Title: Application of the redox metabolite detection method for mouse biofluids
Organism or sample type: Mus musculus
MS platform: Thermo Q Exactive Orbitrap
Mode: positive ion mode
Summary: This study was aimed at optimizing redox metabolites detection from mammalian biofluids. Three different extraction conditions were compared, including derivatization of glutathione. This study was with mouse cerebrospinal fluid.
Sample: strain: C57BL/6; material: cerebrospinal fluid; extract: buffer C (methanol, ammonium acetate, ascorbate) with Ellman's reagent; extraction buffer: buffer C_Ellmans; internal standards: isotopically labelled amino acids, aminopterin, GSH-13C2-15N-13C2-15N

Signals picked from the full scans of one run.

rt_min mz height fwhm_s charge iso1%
5.54 240.180 3.5e4 178 - -
5.54 288.253 2.4e4 27 - -
5.54 115.075 2.2e4 16 - -
5.54 121.072 2.2e4 12 - -
5.54 118.068 2.1e4 15 - -
5.57 475.012 5.1e4 87 - -
5.59 159.149 7.8e4 183 - -
5.59 444.308 4.2e4 57 - -
5.59 224.083 2.7e4 15 - -
5.59 461.272 2.7e4 19 - -
5.59 356.221 2.6e4 25 - -
5.59 612.181 2.5e4 41 - -
5.62 86.096 1.0e5 49 - -
5.62 852.887 9.9e4 66 - -
5.62 616.477 4.8e4 32 - -
5.62 621.439 3.9e4 202 - -
5.62 191.111 2.9e4 72 - -
5.62 262.165 2.8e4 27 - -
5.62 143.081 2.6e4 10 - -
5.62 112.039 2.4e4 40 - -
5.64 128.071 2.5e4 13 - -
5.64 574.494 2.5e4 12 - -
5.64 170.117 2.2e4 13 - -
5.67 374.062 6.5e4 40 - -
5.67 388.393 4.8e4 162 - -
5.69 297.069 4.1e4 30 - -
5.69 159.076 4.1e4 27 - -
5.69 276.090 3.7e4 31 - -
5.69 139.018 3.5e4 53 - -
5.69 900.799 3.0e4 18 - -
5.69 685.201 2.7e4 15 - -
5.72 163.071 4.0e4 21 - -
5.72 320.145 3.4e4 16 - -
5.72 466.410 2.6e4 22 - -
5.74 155.081 1.0e5 24 - -
5.74 600.519 6.9e4 177 - -
5.74 930.847 6.3e4 84 1 79
5.74 656.581 6.2e4 99 1 35
5.74 237.169 4.2e4 262 - -
5.74 340.268 2.8e4 21 - -
5.74 186.185 2.7e4 21 - -
5.74 808.736 2.2e4 9 - -
5.77 839.913 3.8e4 74 - -
5.77 654.565 2.8e4 37 - -
5.77 852.797 2.6e4 22 - -
5.77 220.182 2.2e4 18 - -
5.77 278.269 2.1e4 27 - -
5.79 239.066 8.9e4 24 - -
5.79 417.005 6.1e4 15 - -
5.79 186.076 3.6e4 30 - -
5.79 256.175 3.0e4 19 - -
5.79 332.999 2.7e4 68 - -
5.79 142.086 2.7e4 34 - -
5.79 759.220 2.6e4 22 - -
5.79 220.118 2.4e4 12 - -
5.79 91.054 2.4e4 44 - -
5.84 228.207 2.8e4 16 - -
5.86 858.896 6.1e4 59 - -
5.86 456.917 3.5e4 59 - -
5.86 312.228 3.2e4 18 - -
5.86 378.969 3.0e4 7 - -
5.86 205.137 2.7e4 28 - -
5.89 451.936 4.9e4 24 - -
5.89 279.180 3.1e4 31 - -
5.89 154.134 2.9e4 52 - -
5.89 442.939 2.9e4 31 - -
5.89 120.044 2.6e4 7 - -
5.89 143.118 2.4e4 12 - -
5.91 466.907 7.8e4 90 - -
5.91 477.950 6.4e4 18 - -
5.91 195.038 3.8e4 30 - -
5.91 314.147 2.7e4 41 - -
5.94 170.118 2.9e4 12 - -
5.94 280.162 2.6e4 28 - -
5.94 212.164 2.6e4 34 - -
5.94 213.196 2.4e4 15 - -
5.94 287.221 2.3e4 12 - -
5.94 157.061 2.2e4 13 - -
5.94 269.124 2.0e4 12 - -
5.96 452.394 4.3e4 113 - -
5.96 189.149 3.0e4 24 - -
5.96 178.131 3.0e4 56 - -
5.96 144.175 2.7e4 34 - -
5.96 173.119 2.6e4 21 - -
5.96 405.300 2.3e4 40 - -
5.96 127.074 2.3e4 18 - -
5.99 218.113 5.7e4 40 - -
5.99 291.069 4.5e4 21 - -
5.99 300.201 3.4e4 75 - -
5.99 252.123 3.2e4 6 - -
5.99 658.508 3.1e4 21 - -
5.99 150.128 2.8e4 30 - -
6.01 459.975 4.1e4 34 - -
6.01 854.885 2.8e4 10 - -
6.01 180.102 2.8e4 16 - -
6.01 139.075 2.3e4 13 - -
6.04 475.952 3.1e4 38 - -
6.04 319.284 2.4e4 10 - -
6.04 226.097 2.4e4 16 - -
6.06 269.088 5.8e4 22 - -
6.06 128.071 2.9e4 25 - -
6.06 153.066 2.8e4 18 - -
6.09 253.179 3.0e4 33 - -
6.11 138.116 8.0e4 22 - -
6.11 441.946 4.6e4 59 - -
6.11 115.075 2.9e4 16 - -
6.11 527.435 2.6e4 10 - -
6.11 631.051 2.4e4 7 - -
6.14 432.105 6.3e4 30 - -
6.14 133.072 6.1e4 22 - -
6.14 129.139 3.7e4 58 - -
6.14 154.086 3.0e4 16 - -
6.14 120.044 2.8e4 12 - -
6.16 736.943 3.0e4 13 - -
6.16 632.969 2.9e4 18 - -
6.16 279.180 2.5e4 15 - -
6.16 139.018 2.1e4 7 - -
6.19 428.084 4.7e4 27 - -
6.19 142.035 3.7e4 13 - -
6.19 233.113 3.5e4 10 - -
6.19 196.126 2.8e4 28 - -
6.19 759.220 2.6e4 7 - -
6.19 404.235 2.4e4 22 - -
6.24 181.028 1.2e5 27 - -
6.24 528.998 1.0e5 10 - -
6.24 155.054 1.0e5 19 - -
6.24 197.165 8.4e4 13 - -
6.24 410.073 6.6e4 36 - -
6.24 140.002 6.0e4 22 - -
6.24 134.117 4.6e4 24 - -
6.24 124.024 3.3e4 16 - -
6.24 167.048 2.8e4 9 - -
6.24 168.150 2.5e4 9 - -
6.26 156.065 1.1e5 52 - -
6.26 241.079 8.0e4 6 - -
6.26 230.113 6.0e4 15 - -
6.26 126.055 4.6e4 73 - -
6.26 176.092 3.6e4 16 - -
6.26 214.191 3.2e4 54 - -
6.26 489.361 3.1e4 9 - -
6.26 101.107 2.9e4 27 - -
6.26 123.080 2.6e4 27 - -
6.26 178.130 2.6e4 15 - -
6.26 222.112 2.4e4 18 - -
6.28 142.050 1.1e5 31 - -
6.28 413.141 8.4e4 7 - -
6.28 198.087 8.0e4 9 - -
6.28 754.984 7.2e4 6 - -
6.28 412.063 7.0e4 12 - -
6.28 166.107 4.7e4 33 - -
6.28 430.001 3.8e4 6 - -
6.28 259.092 3.5e4 25 - -
6.28 218.066 3.3e4 34 - -
6.28 306.300 3.1e4 89 - -
6.28 146.060 3.1e4 9 - -
6.28 195.076 2.9e4 15 - -
6.31 271.092 1.2e5 7 - -
6.31 354.039 1.0e5 12 - -
6.31 267.108 9.6e4 6 - -
6.31 167.081 8.7e4 21 - -
6.31 104.053 8.3e4 12 - -
6.31 201.087 7.4e4 10 - -
6.31 273.071 7.1e4 9 - -
6.31 319.065 6.4e4 6 - -
6.31 341.047 5.3e4 9 - -
6.31 297.069 4.6e4 12 - -
6.31 202.071 4.4e4 36 - -
6.31 279.058 4.0e4 25 - -
6.31 213.087 3.9e4 22 - -
6.31 473.102 2.4e4 12 - -
6.31 280.162 2.3e4 6 - -
6.33 164.092 1.1e5 9 - -
6.33 140.044 9.6e4 9 - -
6.33 229.081 7.1e4 9 - -
6.33 276.071 5.7e4 13 - -
6.33 127.050 5.1e4 12 - -
6.33 157.071 4.6e4 6 - -
6.33 253.129 4.4e4 7 - -
6.33 155.075 3.9e4 6 - -
6.33 602.995 2.6e4 9 - -
6.36 171.076 7.9e4 15 - -
6.36 194.048 6.8e4 10 - -
6.36 559.998 5.9e4 16 - -
6.36 546.463 5.3e4 34 - -
6.36 471.105 4.5e4 178 - -
6.36 477.397 4.5e4 180 - -
6.36 600.467 4.2e4 99 - -
6.36 658.508 3.3e4 21 - -
6.36 848.767 3.3e4 19 - -
6.36 260.076 3.2e4 13 - -
6.36 194.102 3.1e4 25 - -
6.36 143.118 3.0e4 27 - -
6.38 234.144 1.1e5 9 - -
6.38 144.065 6.9e4 37 - -
6.38 154.050 6.7e4 61 - -
6.38 176.037 5.2e4 10 - -
6.38 84.044 4.1e4 19 - -
6.38 122.096 2.7e4 6 - -
6.38 174.112 2.7e4 19 - -
6.41 155.154 7.3e4 36 - -
